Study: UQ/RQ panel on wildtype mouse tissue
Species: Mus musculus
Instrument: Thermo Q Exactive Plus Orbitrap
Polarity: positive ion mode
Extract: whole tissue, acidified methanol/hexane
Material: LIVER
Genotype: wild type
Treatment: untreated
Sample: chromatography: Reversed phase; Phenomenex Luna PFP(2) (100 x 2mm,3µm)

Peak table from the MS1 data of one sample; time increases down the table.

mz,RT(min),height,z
767.534,6.34,2.0e4,-
957.724,6.34,1.7e4,-
787.606,6.35,2.6e4,-
813.600,6.35,2.5e4,-
604.618,6.35,1.9e4,-
635.450,6.35,1.8e4,-
771.605,6.35,1.8e4,1
932.680,6.36,3.1e4,-
916.699,6.36,2.9e4,-
811.578,6.36,2.6e4,-
658.517,6.37,2.3e4,-
906.680,6.37,2.3e4,-
781.570,6.37,1.7e4,-
863.658,6.38,2.8e4,-
677.464,6.39,2.6e4,-
676.442,6.39,2.2e4,-
602.520,6.39,1.8e4,-
963.702,6.39,1.8e4,-
925.712,6.40,4.9e4,-
871.739,6.40,4.2e4,-
650.431,6.40,3.0e4,-
669.424,6.40,3.0e4,-
961.699,6.40,2.3e4,-
926.689,6.40,2.2e4,-
651.444,6.40,2.2e4,-
687.438,6.40,1.7e4,-
842.688,6.41,3.3e4,-
887.702,6.41,3.0e4,-
645.451,6.41,2.8e4,-
649.429,6.41,2.2e4,-
925.233,6.41,2.1e4,-
858.673,6.41,1.6e4,-
853.738,6.42,3.8e4,1
951.707,6.42,2.0e4,1
840.689,6.42,1.6e4,-
820.745,6.44,2.2e4,1
962.698,6.44,1.9e4,-
825.712,6.45,2.7e4,1
857.652,6.45,2.1e4,-
912.224,6.45,1.8e4,1
752.510,6.46,2.3e4,-
880.647,6.46,2.2e4,-
843.709,6.46,2.0e4,-
713.436,6.46,2.0e4,-
780.552,6.46,1.9e4,-
677.473,6.46,1.8e4,-
953.725,6.47,2.0e4,-
905.685,6.48,3.4e4,-
887.693,6.48,3.2e4,-
963.718,6.48,1.8e4,-
923.755,6.49,4.6e4,-
879.648,6.50,5.0e4,-
837.609,6.50,1.6e4,-
716.554,6.51,1.8e4,-
792.594,6.52,1.7e4,-
807.577,6.53,1.7e4,-
855.625,6.55,1.8e4,-
801.594,6.56,2.2e4,-
669.433,6.57,3.4e4,-
727.453,6.57,2.9e4,-
645.448,6.57,2.9e4,-
671.465,6.57,2.6e4,-
957.752,6.57,2.5e4,-
842.695,6.57,1.9e4,-
827.602,6.57,1.7e4,-
859.684,6.57,1.6e4,-
951.820,6.58,3.0e4,1
670.626,6.58,3.0e4,1
694.635,6.58,2.7e4,1
926.801,6.58,2.6e4,-
737.546,6.58,2.6e4,-
811.582,6.60,2.7e4,-
928.716,6.60,1.7e4,-
948.729,6.61,2.7e4,-
839.680,6.61,2.3e4,-
942.710,6.61,2.1e4,-
683.640,6.61,2.1e4,-
624.598,6.61,2.0e4,-
641.356,6.61,1.8e4,-
997.764,6.62,3.7e4,1
673.485,6.62,2.7e4,1
982.792,6.62,2.3e4,-
625.517,6.62,1.6e4,-
887.680,6.63,3.3e4,-
809.582,6.63,2.2e4,-
723.506,6.63,1.8e4,-
961.705,6.63,1.8e4,-
882.658,6.64,4.3e4,-
659.529,6.64,2.1e4,-
843.714,6.64,1.9e4,-
950.837,6.66,4.7e4,-
899.805,6.66,3.8e4,-
682.636,6.67,4.2e4,-
949.693,6.67,2.9e4,-
863.649,6.67,2.5e4,-
932.668,6.67,2.4e4,-
837.602,6.67,2.1e4,-
664.625,6.68,4.4e4,1
927.702,6.68,3.0e4,1
857.664,6.68,2.8e4,-
855.652,6.68,2.7e4,-
799.573,6.68,2.4e4,-
783.569,6.68,2.3e4,-
618.627,6.68,2.2e4,1
673.493,6.68,2.1e4,-
604.614,6.68,2.0e4,-
953.724,6.68,1.8e4,-
691.495,6.68,1.7e4,1
773.576,6.68,1.7e4,-
906.661,6.69,3.1e4,-
925.690,6.69,2.2e4,1
732.548,6.69,1.6e4,-
793.573,6.70,1.8e4,-
687.448,6.70,1.7e4,-
669.422,6.71,3.2e4,-
856.663,6.71,2.1e4,-
797.555,6.71,2.0e4,-
750.525,6.73,1.7e4,-
713.435,6.74,1.9e4,-
739.512,6.74,1.9e4,-
769.574,6.74,1.6e4,-
658.513,6.75,2.4e4,-
863.661,6.76,2.6e4,-
890.664,6.76,2.5e4,-
787.605,6.76,2.4e4,-
953.714,6.76,2.1e4,-
951.702,6.76,1.7e4,-
698.655,6.77,3.6e4,-
652.632,6.77,2.7e4,1
804.706,6.78,3.7e4,1
976.841,6.78,2.3e4,1
639.411,6.78,2.2e4,-
998.774,6.78,2.0e4,1
688.529,6.78,1.8e4,-
732.558,6.78,1.8e4,-
981.796,6.79,3.3e4,1
899.754,6.80,2.1e4,-
839.671,6.80,1.9e4,1
950.841,6.80,1.7e4,-
843.703,6.80,1.6e4,-
779.690,6.82,2.7e4,1
648.631,6.83,2.9e4,-
857.653,6.83,2.0e4,-
659.517,6.83,1.8e4,-
778.687,6.84,4.0e4,1
679.480,6.84,2.7e4,-
752.510,6.85,2.2e4,-
965.715,6.85,2.1e4,-
648.474,6.85,2.0e4,-
940.743,6.86,4.6e4,-
887.693,6.86,2.7e4,-
953.730,6.86,2.2e4,-
783.570,6.86,2.0e4,-
797.567,6.86,1.8e4,-
857.637,6.88,1.7e4,-
940.256,6.89,1.8e4,1
924.752,6.90,4.8e4,-
963.709,6.90,3.6e4,1
949.737,6.90,3.4e4,-
602.521,6.90,2.8e4,-
673.486,6.90,2.5e4,-
810.574,6.90,2.0e4,-
819.598,6.90,2.0e4,-
859.665,6.90,1.6e4,-
649.445,6.91,2.6e4,-
675.502,6.91,1.6e4,-
652.447,6.92,2.9e4,-
927.247,6.92,2.2e4,1
927.724,6.93,4.0e4,-
677.470,6.93,2.6e4,-
971.735,6.93,1.8e4,-
645.454,6.94,2.6e4,1
951.695,6.94,2.4e4,-
650.435,6.94,2.2e4,-
942.720,6.94,1.9e4,-
928.694,6.94,1.7e4,-
705.507,6.94,1.6e4,-
610.591,6.95,3.8e4,-
787.592,6.95,2.7e4,-
693.474,6.95,1.7e4,-
925.698,6.96,4.3e4,-
786.611,6.96,2.4e4,-
839.662,6.96,2.1e4,-
641.353,6.96,2.0e4,-
675.490,6.96,1.8e4,-
774.578,6.96,1.8e4,-
630.483,6.96,1.7e4,-
967.715,6.96,1.6e4,-
813.602,6.97,2.4e4,-
801.596,6.97,2.2e4,1
619.438,6.97,1.9e4,-
873.730,6.97,1.7e4,-
659.520,6.98,1.7e4,-
753.520,6.99,1.7e4,-
827.726,7.00,2.9e4,-
672.534,7.00,2.0e4,-
973.763,7.02,4.7e4,1
843.704,7.02,3.6e4,1
957.801,7.02,3.4e4,1
952.857,7.02,2.1e4,-
